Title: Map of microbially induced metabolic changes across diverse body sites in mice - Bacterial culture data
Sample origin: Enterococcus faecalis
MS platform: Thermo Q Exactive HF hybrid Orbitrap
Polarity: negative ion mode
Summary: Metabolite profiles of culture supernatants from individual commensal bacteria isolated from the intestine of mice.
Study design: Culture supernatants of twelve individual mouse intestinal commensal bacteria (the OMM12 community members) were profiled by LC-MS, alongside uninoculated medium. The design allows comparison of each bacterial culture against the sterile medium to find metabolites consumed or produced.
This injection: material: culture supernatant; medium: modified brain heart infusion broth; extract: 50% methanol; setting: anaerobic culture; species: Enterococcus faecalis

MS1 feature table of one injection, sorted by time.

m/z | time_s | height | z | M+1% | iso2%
91.003 | 133 | 9.4e4 | - | - | -
121.039 | 133 | 1.9e4 | - | - | -
226.119 | 134 | 2.0e4 | - | - | -
89.030 | 134 | 5.7e4 | - | - | -
100.925 | 135 | 1.9e4 | - | - | -
345.129 | 135 | 1.2e4 | - | - | -
87.008 | 136 | 7.0e4 | - | - | -
100.914 | 136 | 2.4e4 | - | - | -
88.800 | 136 | 1.6e4 | - | - | -
89.249 | 136 | 1.5e4 | - | - | -
198.863 | 136 | 1.1e4 | - | - | -
116.928 | 136 | 9.1e4 | - | - | -
89.039 | 136 | 9.0e4 | - | - | -
190.953 | 136 | 1.4e4 | - | - | -
89.031 | 137 | 4.2e4 | - | - | -
89.018 | 137 | 3.7e4 | - | - | -
118.004 | 137 | 1.7e4 | - | - | -
100.914 | 138 | 2.2e4 | - | - | -
353.131 | 138 | 1.3e4 | - | - | -
325.012 | 138 | 1.3e4 | - | - | -
489.194 | 138 | 1.2e4 | 1 | 31 | -
473.163 | 138 | 1.1e4 | - | - | -
452.185 | 138 | 1.0e4 | - | - | -
89.040 | 138 | 1.0e5 | 1 | 10 | -
467.212 | 138 | 5.2e4 | 1 | 23 | -
89.017 | 138 | 4.4e4 | - | - | -
171.830 | 138 | 1.3e4 | - | - | -
226.084 | 138 | 1.1e4 | - | - | -
89.019 | 139 | 4.2e4 | - | - | -
337.100 | 139 | 2.8e4 | - | - | -
259.074 | 139 | 2.4e4 | - | - | -
293.074 | 139 | 1.6e4 | - | - | -
89.249 | 139 | 1.4e4 | - | - | -
452.213 | 139 | 1.3e4 | - | - | -
451.181 | 139 | 5.0e4 | - | - | -
89.018 | 140 | 4.1e4 | - | - | -
89.029 | 141 | 4.4e4 | - | - | -
310.103 | 141 | 1.1e4 | - | - | -
89.031 | 141 | 4.0e4 | - | - | -
315.118 | 141 | 3.4e4 | - | - | -
331.149 | 141 | 3.1e4 | 1 | 21 | -
201.858 | 141 | 2.4e4 | - | - | -
483.244 | 141 | 1.8e4 | 1 | 29 | -
301.139 | 141 | 1.6e4 | - | - | -
227.091 | 141 | 1.4e4 | - | - | -
332.085 | 141 | 1.3e4 | - | - | -
171.040 | 141 | 1.2e4 | - | - | -
91.031 | 141 | 1.1e4 | - | - | -
100.925 | 142 | 1.9e4 | - | - | -
275.102 | 142 | 1.1e4 | - | - | -
89.040 | 143 | 9.6e4 | - | - | -
89.018 | 143 | 4.1e4 | - | - | -
326.134 | 143 | 1.7e4 | - | - | -
89.017 | 144 | 4.5e4 | - | - | -
89.030 | 144 | 4.5e4 | - | - | -
343.892 | 144 | 1.6e4 | - | - | -
89.245 | 144 | 1.0e4 | - | - | -
89.019 | 145 | 3.8e4 | - | - | -
90.028 | 145 | 3.6e4 | - | - | -
89.249 | 145 | 1.7e4 | - | - | -
116.928 | 146 | 7.5e4 | - | - | -
89.018 | 146 | 3.5e4 | - | - | -
100.914 | 146 | 2.0e4 | - | - | -
100.952 | 147 | 1.3e4 | - | - | -
89.018 | 147 | 3.7e4 | - | - | -
318.736 | 148 | 4.7e4 | - | - | -
100.926 | 148 | 2.1e4 | - | - | -
242.975 | 148 | 1.2e4 | - | - | -
343.149 | 149 | 6.5e4 | 1 | 17 | -
89.029 | 150 | 4.0e4 | - | - | -
89.019 | 150 | 4.0e4 | - | - | -
89.009 | 151 | 1.0e5 | - | - | -
89.018 | 151 | 4.0e4 | - | - | -
88.800 | 151 | 1.7e4 | - | - | -
91.003 | 152 | 9.5e4 | - | - | -
89.249 | 152 | 1.6e4 | - | - | -
411.879 | 152 | 1.2e4 | - | - | -
105.960 | 153 | 1.0e5 | - | - | -
206.081 | 153 | 7.5e4 | - | - | -
89.029 | 153 | 5.1e4 | - | - | -
89.018 | 153 | 4.6e4 | - | - | -
100.925 | 153 | 2.2e4 | - | - | -
309.105 | 153 | 1.1e4 | - | - | -
116.928 | 153 | 8.6e4 | - | - | -
89.031 | 153 | 3.7e4 | - | - | -
102.932 | 154 | 7.7e4 | - | - | -
207.085 | 155 | 1.0e4 | - | - | -
89.018 | 155 | 4.4e4 | - | - | -
89.017 | 155 | 3.6e4 | - | - | -
89.031 | 155 | 3.5e4 | - | - | -
100.926 | 155 | 2.0e4 | - | - | -
100.914 | 155 | 1.8e4 | - | - | -
89.019 | 157 | 3.7e4 | - | - | -
287.123 | 157 | 3.0e4 | - | - | -
90.029 | 157 | 2.8e4 | - | - | -
96.960 | 157 | 1.3e4 | - | - | -
91.003 | 157 | 1.0e5 | - | - | -
116.928 | 157 | 8.5e4 | - | - | -
192.066 | 157 | 8.5e4 | 1 | 10 | -
89.031 | 157 | 4.3e4 | - | - | -
